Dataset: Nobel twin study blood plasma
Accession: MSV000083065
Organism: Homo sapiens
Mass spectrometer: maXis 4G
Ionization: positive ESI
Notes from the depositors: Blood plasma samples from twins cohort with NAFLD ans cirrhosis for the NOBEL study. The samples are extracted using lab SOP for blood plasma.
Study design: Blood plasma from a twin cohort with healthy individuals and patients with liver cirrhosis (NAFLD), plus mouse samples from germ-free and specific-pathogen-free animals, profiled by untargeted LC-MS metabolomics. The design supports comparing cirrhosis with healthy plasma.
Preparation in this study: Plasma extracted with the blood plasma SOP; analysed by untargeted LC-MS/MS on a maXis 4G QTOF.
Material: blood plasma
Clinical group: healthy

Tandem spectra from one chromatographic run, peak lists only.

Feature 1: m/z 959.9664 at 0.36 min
strong (>30%): 959.9664 922.0097 203.0497 135.0008
medium (5-30%): 957.9910 916.9196 754.7594 707.4498 688.2917 566.9084 470.9684 359.0466 240.8994 228.9811 219.0287 213.0016 152.0157 114.0711

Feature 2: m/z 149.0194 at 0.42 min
strong (>30%): 149.0187
medium (5-30%): 130.0544 121.0152 119.9916 116.9771 104.0527 102.0891 89.0627 84.0440
weak (<5%): 101.9691

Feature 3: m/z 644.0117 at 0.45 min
strong (>30%): 644.0116
medium (5-30%): 558.9710 541.9896 508.8695 490.9326 478.0527 476.9442 394.0117 332.9508 310.9691 284.9361 234.9826 226.0624 203.0543 173.9088 164.9216 82.9418
weak (<5%): 302.9069

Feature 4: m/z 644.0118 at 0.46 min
strong (>30%): 644.0117
medium (5-30%): 611.2347 582.9971 554.8435 537.0580 512.1083 504.9665 407.9564 374.9860 343.9724 320.8907 206.9824 191.0442 182.0216 171.0607 157.0578 138.0490 127.0354

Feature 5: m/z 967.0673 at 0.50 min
strong (>30%): 922.0087
medium (5-30%): 923.0284 645.8285 431.9711 226.0474 203.0518
weak (<5%): 827.9356 669.0260 548.0555 543.9521 521.0291 497.8757 406.0269 341.9290 259.9373 253.0539 231.0806 228.9094

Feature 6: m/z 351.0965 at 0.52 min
strong (>30%): 265.0586 221.0357 143.0006
medium (5-30%): 293.0886 283.0694 267.0646 262.0197 251.0926 247.0492 245.9769 226.0361 224.0206 203.0206 184.9734 174.9909 164.9200 161.0165 119.0961

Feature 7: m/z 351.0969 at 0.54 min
strong (>30%): 265.0605 221.0331
medium (5-30%): 307.0932 306.1302 283.0695 247.0450 243.0453 240.0533 238.0523 226.0475 204.0275 203.0189 182.0744 169.0605 161.0147 157.0196 143.0020 98.9745

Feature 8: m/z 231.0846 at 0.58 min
strong (>30%): 231.0851 127.0378
medium (5-30%): 207.0218 206.1399 161.0133 145.0511 143.0025 132.1020 128.0399 113.0065 100.9911 86.0982 84.9594
weak (<5%): 202.9973 190.0119 120.0657 116.0004 115.0758

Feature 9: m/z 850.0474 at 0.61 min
strong (>30%): 807.9951
medium (5-30%): 850.0490 809.0065 807.9272 807.8545 806.7401 655.9579 650.8892 621.0308 583.9413 543.9571 359.9627 329.9848 319.9312 229.9193 227.9289 226.0128 164.9604

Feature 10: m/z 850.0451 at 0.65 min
strong (>30%): 850.0452 808.0093 675.9783
medium (5-30%): 809.9935 808.9885 807.9269 682.9966 563.0317 550.1561 533.9081 431.9372 255.0949 246.9087 227.9244 220.9655 215.0798 200.8612 193.0995

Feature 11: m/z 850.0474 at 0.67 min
strong (>30%): 807.9987
medium (5-30%): 850.0507 809.0008 807.8973 675.9958 563.9722 416.7692 387.0395 372.1278 306.9574 236.9602 212.9173 167.9383
weak (<5%): 796.9362 431.9518 271.9254 249.9024 182.0784

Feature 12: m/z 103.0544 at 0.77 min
strong (>30%): 103.0551 84.9595

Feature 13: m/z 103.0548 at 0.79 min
strong (>30%): 103.0549
medium (5-30%): 84.9595

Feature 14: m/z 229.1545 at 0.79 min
strong (>30%): 220.8889 210.0055 206.9822 192.9400 185.9575 170.0811 161.0150 142.0851 124.9969 124.0761 122.0859
medium (5-30%): 154.0438 97.9673 84.9612

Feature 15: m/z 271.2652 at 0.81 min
strong (>30%): 238.1691 229.2105 222.9508 193.0034 166.0878 164.9904 144.9572 143.9485 139.0506 138.0896 129.0902 119.0153 101.0036 81.0685

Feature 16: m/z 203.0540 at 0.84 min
strong (>30%): 203.0548 159.9688 141.9603 136.9529 118.9421
medium (5-30%): 181.0376 179.0063 161.9747 161.0159 160.9770 149.0065 145.0200 142.9810 118.0535 115.0391 113.9668 97.9677 84.9601

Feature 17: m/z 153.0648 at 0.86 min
strong (>30%): 153.0656
medium (5-30%): 137.0579 136.0380 135.9452 131.9752 131.9454 129.0181 117.9354 106.9898 106.9653 98.0608 93.0344 90.9492

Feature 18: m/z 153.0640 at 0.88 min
strong (>30%): 153.0663
medium (5-30%): 135.0607 134.9888 134.0610 133.9254 126.0875 125.0585 122.0222 111.0407 106.9944 93.0718 93.0376

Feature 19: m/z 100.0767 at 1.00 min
strong (>30%): 100.0764
medium (5-30%): 90.9501

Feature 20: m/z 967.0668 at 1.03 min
strong (>30%): 923.0150 922.0129
medium (5-30%): 764.8879 726.4168 724.6204 684.2368 676.5787 541.6851 491.1059 487.9711 469.0726 449.0698 351.8570 329.9759 249.9293 247.9304 154.9951 104.1053

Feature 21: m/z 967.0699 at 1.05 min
strong (>30%): 922.0105
medium (5-30%): 923.9680 923.0139 921.9062 872.8823 658.9770 593.8173 566.9615 516.8231 470.9460 386.9784 321.9374 271.9891 229.9266 224.9539 221.0829 210.0437 173.9914

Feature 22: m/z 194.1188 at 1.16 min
strong (>30%): 194.1211 135.0443
medium (5-30%): 177.1120 176.9888 172.1225 152.1069 151.0055 149.9893 148.9910 146.9277 120.0451 107.9633 107.0490 102.9484 97.9672 95.0477 87.0427
weak (<5%): 121.0240

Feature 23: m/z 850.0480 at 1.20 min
strong (>30%): 808.0054
medium (5-30%): 675.9778 651.7704 640.9764 612.6865 451.9356 450.9500 438.9316 412.6960 367.9355 319.9354 240.9700 238.9508 227.9279 180.9765 135.9752 124.9730 92.0307

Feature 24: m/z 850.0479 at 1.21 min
strong (>30%): 807.9982
medium (5-30%): 807.9023 744.4551 720.2230 647.4198 613.9005 573.3105 543.9520 403.0600 368.9841 319.9369 297.0110 274.9818 245.9399 228.9164 193.1028 175.9793 154.9988

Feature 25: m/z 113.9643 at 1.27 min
strong (>30%): 113.9617
medium (5-30%): 94.8993 90.0170

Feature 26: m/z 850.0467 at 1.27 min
strong (>30%): 809.0145 808.0096
medium (5-30%): 767.9738 675.9726 674.8145 655.9690 650.4719 643.9777 635.9632 622.0331 418.9690 317.9379 314.9768 307.9763 280.7965 228.9156 215.9684 162.9654

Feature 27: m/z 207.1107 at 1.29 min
strong (>30%): 207.1133 161.0026
medium (5-30%): 197.1215 192.0649 189.0750 188.0663 183.0455 177.0475 167.0318 163.0341 156.0613 153.0557 146.0594 145.9336 124.9994 112.9909 94.0637 79.0071

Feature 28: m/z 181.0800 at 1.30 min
strong (>30%): 181.0773 159.9686 141.9593
medium (5-30%): 169.9895 163.0943 157.9717 139.9836 139.9632 138.0969 138.0711 131.9789 123.0396 119.0534 114.0096 113.9639 102.0163 97.9681 89.9371

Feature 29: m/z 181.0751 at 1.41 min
strong (>30%): 181.0748 159.9703 141.9606
medium (5-30%): 167.1247 162.0925 159.8240 154.0948 139.9625 139.0710 139.0079 137.9850 135.0584 135.0320 125.0534 124.0559 123.0426 115.9408 113.9605

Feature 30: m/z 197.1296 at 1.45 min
strong (>30%): 197.1292 135.1036 134.0986
medium (5-30%): 176.0156 161.0589 154.9849 152.0589 132.1066 132.0463 131.0847 130.0907 126.9525 117.0650 116.0729 109.0818 108.9887 106.9912 95.0877

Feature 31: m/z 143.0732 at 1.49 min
strong (>30%): 143.0719
medium (5-30%): 141.0325 126.0954 116.0659 115.0528 114.0113 113.9640 112.9546 106.9443 85.0677 84.9602

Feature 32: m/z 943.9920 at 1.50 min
strong (>30%): 943.9844
medium (5-30%): 757.0713 726.1721 721.6044 655.8639 637.1735 501.0543 352.0509 322.0501 302.8851 257.9812 249.0660 227.0655 203.0522 183.0587 175.0345 155.0339 132.1024

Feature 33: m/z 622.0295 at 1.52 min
strong (>30%): 622.0296
medium (5-30%): 540.0102 477.9965 393.9746 289.9490 269.9387 225.9314
weak (<5%): 541.0032 455.9868 413.9832 292.9119 290.9362 244.9253 243.9371 228.9066 227.9318 212.9197 125.9972

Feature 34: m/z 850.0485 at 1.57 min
strong (>30%): 807.9988
medium (5-30%): 850.0493 809.0081 807.7479 722.9527 684.0024 681.9262 675.9706 670.9306 554.8145 543.9670 532.1688 451.9426 438.9418 331.9797 250.9174 245.9332 173.0148

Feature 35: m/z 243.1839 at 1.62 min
strong (>30%): 243.1841 185.0873 102.0908 85.0278
medium (5-30%): 240.2376 219.0018 199.0448 187.0954 164.9853 148.9774 142.0640 129.9967 124.9969 123.1154 101.0566 101.0264 95.0852 81.0720

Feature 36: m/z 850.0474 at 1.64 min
strong (>30%): 808.0063
medium (5-30%): 850.0486 809.9125 809.0125 787.9897 708.5352 584.8784 568.4586 567.0458 516.8999 406.9864 322.9683 280.1267 245.9382 227.9297 220.8798 175.9911 165.9436

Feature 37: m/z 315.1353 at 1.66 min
strong (>30%): 315.1331 224.1125 216.1253
medium (5-30%): 298.1121 287.1378 270.1112 268.0965 252.1062 238.0846 237.0794 228.1039 227.1184 226.1215 210.0906 199.1242 196.1130 176.0929 159.0637

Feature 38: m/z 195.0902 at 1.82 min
strong (>30%): 195.0901 138.0679
weak (<5%): 181.0487 177.0595 172.9830 172.9493 162.0399 156.0764 154.9691 153.0922 147.0307 141.9729 139.0695 133.1042 123.9603 123.0410 112.1216 101.0612

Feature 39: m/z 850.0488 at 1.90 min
strong (>30%): 807.9941
medium (5-30%): 809.0009 706.9062 699.2306 697.0021 635.9701 601.9269 442.9871 434.7399 431.9540 405.0555 389.9080 339.9390 324.9283 245.9371 232.9907 169.1374 132.9834

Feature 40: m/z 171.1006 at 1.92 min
strong (>30%): 171.0988
medium (5-30%): 157.0867 153.0410 149.9468 146.0657 143.9967 138.0525 132.0107 130.0046 128.9845 125.0929 86.0972 81.0696

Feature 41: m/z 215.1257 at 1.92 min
strong (>30%): 215.1267
medium (5-30%): 199.1061 197.9860 194.9357 191.0043 186.0503 168.1068 167.9192 153.0760 137.0254 134.9305 133.9325 133.1006 113.9663 104.9684 101.0627
weak (<5%): 180.0943

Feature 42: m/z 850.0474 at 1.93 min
strong (>30%): 850.0506 808.0031
medium (5-30%): 810.9882 809.0079 787.9998 693.9928 676.9824 599.0541 597.0451 586.9441 543.9608 543.8535 444.0082 442.9777 386.9952 248.9238 232.9805 153.9921

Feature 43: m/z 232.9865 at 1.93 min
strong (>30%): 232.9843
medium (5-30%): 215.1268 202.1401 201.9838 199.0885 194.9405 189.0671 182.9667 175.0604 167.9235 161.9969 153.0282 151.1455 146.0611 145.9288 143.0034 132.0800 124.0878

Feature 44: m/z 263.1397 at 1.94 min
strong (>30%): 263.1424
medium (5-30%): 239.1314 233.0381 225.1758 217.1344 191.0596 188.0370 181.0183 177.0093 169.0843 167.0971 163.0162 147.9879 147.1190 147.0357 133.1006 123.8971 120.0830

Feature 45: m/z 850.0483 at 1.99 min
strong (>30%): 808.0020
medium (5-30%): 850.0480 809.0090 772.2778 675.9719 591.1776 584.9757 560.0722 543.9602 539.1517 508.9672 328.8008 248.9165 232.9910 227.9363 169.1099
weak (<5%): 846.3721 318.9179

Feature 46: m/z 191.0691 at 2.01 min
strong (>30%): 191.0703 179.0500 168.9484 165.0774 157.0463 150.0931 125.0069 110.0700 99.0043 88.9568 84.9627
medium (5-30%): 182.0658 175.0771 164.8848 162.9783 151.0940 150.0133 95.0860

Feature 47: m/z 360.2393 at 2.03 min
strong (>30%): 360.2422 172.1320 146.1191
medium (5-30%): 340.0971 304.9195 271.0801 269.0927 257.1267 247.9539 241.0564 232.0915 232.0454 225.0789 222.1225 216.1491 207.0215 177.0089 145.0000

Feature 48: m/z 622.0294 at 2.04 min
strong (>30%): 622.0266
medium (5-30%): 540.0023 455.9891 351.9648 269.9432 265.9454 247.9370 136.0761
weak (<5%): 515.7871 495.9829 415.9779 413.9885 393.1229 245.9353 228.9121 206.9683 174.9600 125.9920

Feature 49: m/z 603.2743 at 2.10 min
strong (>30%): 326.1951 325.1917
medium (5-30%): 601.3976 600.3931 307.1847 253.1318 225.0805
weak (<5%): 527.9907 526.4910 346.2517 331.0698 308.1798 244.9325 238.1225 186.0959 184.0764 120.0847 102.0915

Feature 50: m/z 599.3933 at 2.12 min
strong (>30%): 599.3870 325.1915
medium (5-30%): 596.0772 571.0232 543.7417 513.9919 508.1694 471.1708 450.9384 326.1953 314.1251 298.1949 226.9579 216.1240 178.1393 159.0376 122.0959 110.1048

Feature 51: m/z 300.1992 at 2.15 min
strong (>30%): 300.1984 193.1392
medium (5-30%): 274.9195 264.2472 258.0574 257.2488 216.1259 206.1459 202.1064 194.8896 182.0500 178.0998 170.8480 159.0653 155.9723 153.9801 123.1185 102.0907

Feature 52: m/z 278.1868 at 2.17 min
strong (>30%): 278.1866 212.1752 202.1085
medium (5-30%): 246.0957 239.0556 231.1134 217.1212 216.1307 204.0455 202.0757 201.9574 196.0737 184.1282 171.1290 156.0135 130.0857 124.0907 87.0288

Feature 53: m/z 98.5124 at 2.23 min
strong (>30%): 96.0103 87.0051
medium (5-30%): 80.9389

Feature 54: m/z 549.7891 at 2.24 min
strong (>30%): 549.7876
medium (5-30%): 532.4955 531.5016 530.7859 527.9991 527.4905 526.9897 526.5119 498.4860 426.8243 324.1408 228.1019 201.0466 159.0899 86.0939
weak (<5%): 480.0471 170.0386 158.0927

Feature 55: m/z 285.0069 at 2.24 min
strong (>30%): 267.9797 225.9697 223.9763 143.0740 117.0587
medium (5-30%): 285.0063 268.9796 265.9830 238.9985 226.9721 222.9772 211.9895 195.9758 169.0531 158.0855 145.0522 144.0442 130.0645

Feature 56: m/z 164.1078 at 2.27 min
strong (>30%): 164.1086
medium (5-30%): 146.0637 145.1032 139.9812 115.0460 110.0982
weak (<5%): 160.0742 147.0447 145.9642 121.9582 117.0587 116.0530 107.0867 104.0113 95.0137 85.0282 84.9609 81.0694

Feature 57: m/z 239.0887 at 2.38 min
strong (>30%): 239.0907
medium (5-30%): 223.8081 216.0303 215.0090 193.0238 184.9489 179.0435 172.0161 162.0381 157.1067 154.9991 148.0731 147.0800
weak (<5%): 221.0374 176.9829

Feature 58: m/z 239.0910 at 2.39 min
strong (>30%): 239.0937
medium (5-30%): 214.0923 209.9281 193.1296 189.9788 189.0048 181.0870 174.9823 134.9901 131.9753 119.0828 116.9303 114.1342 109.0671

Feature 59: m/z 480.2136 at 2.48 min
strong (>30%): 480.2151
medium (5-30%): 375.1796 372.2166 360.1478 357.1653 329.1696 317.1656 315.1473 303.1500 302.1360 287.1346 286.1187 285.1210 267.1157 225.1054 194.0836 178.0889 174.0908

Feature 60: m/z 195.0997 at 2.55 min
strong (>30%): 195.1015 192.1352 154.0999 138.0656 136.1106
medium (5-30%): 192.0197 180.9829 173.0581 172.9813 146.9650 139.0421 137.0257 132.9752 113.9371 111.9847 109.0669 83.0216 80.9490
